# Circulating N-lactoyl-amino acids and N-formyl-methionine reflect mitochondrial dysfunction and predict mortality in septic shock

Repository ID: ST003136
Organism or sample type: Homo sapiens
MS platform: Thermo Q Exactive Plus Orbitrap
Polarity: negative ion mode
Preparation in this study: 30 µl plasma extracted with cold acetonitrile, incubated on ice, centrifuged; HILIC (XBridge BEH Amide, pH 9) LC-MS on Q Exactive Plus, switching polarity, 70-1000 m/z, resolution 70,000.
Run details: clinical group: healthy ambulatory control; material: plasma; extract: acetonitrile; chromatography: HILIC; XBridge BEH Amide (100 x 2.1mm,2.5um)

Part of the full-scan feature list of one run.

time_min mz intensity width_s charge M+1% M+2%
2.22 254.623 9.2e5 29 2 31 -
2.24 151.051 1.4e6 12 1 8 -
2.24 582.378 1.1e6 27 - - -
2.28 101.025 4.5e6 5 1 5 1
2.28 537.331 1.4e6 25 1 29 6
2.28 107.051 1.4e6 16 - - -
2.28 580.363 1.3e6 29 1 35 -
2.28 359.005 9.0e5 30 1 17 5
2.30 554.347 8.4e6 27 1 30 6
2.30 578.347 3.0e6 27 1 30 -
2.34 101.025 4.2e6 7 - - -
2.34 194.997 1.0e6 10 1 6 -
2.36 131.071 7.6e6 19 1 7 1
2.38 174.056 2.8e6 18 1 11 -
2.38 267.124 2.8e6 20 1 15 1
2.38 101.061 2.3e6 60 - - -
2.40 204.067 1.9e6 23 1 12 -
2.40 130.066 1.8e6 18 - - -
2.40 476.279 1.7e6 23 - - -
2.48 262.182 1.7e6 13 1 17 -
2.54 172.958 1.3e6 5 - - -
2.54 255.631 1.2e6 35 2 32 -
2.56 115.040 7.8e6 12 1 5 -
2.56 165.042 6.0e6 10 1 6 1
2.56 145.051 2.3e6 11 1 6 -
2.56 90.019 2.1e6 5 - - -
2.56 236.093 1.7e6 17 1 11 -
2.56 83.025 8.8e5 53 - - -
2.58 206.082 2.4e6 12 1 12 -
2.58 94.981 2.3e6 11 - - -
2.58 288.620 1.9e6 9 2 28 -
2.58 202.109 1.6e6 14 1 9 -
2.58 155.002 8.9e5 57 - - -
2.58 75.009 8.8e5 12 - - -
2.60 116.929 1.1e6 16 - - -
2.60 85.005 9.8e5 27 - - -
2.63 448.307 4.6e6 12 1 28 5
2.63 232.029 1.4e6 11 1 8 4
2.63 149.028 1.1e6 11 1 8 -
2.63 113.025 1.1e6 10 1 5 -
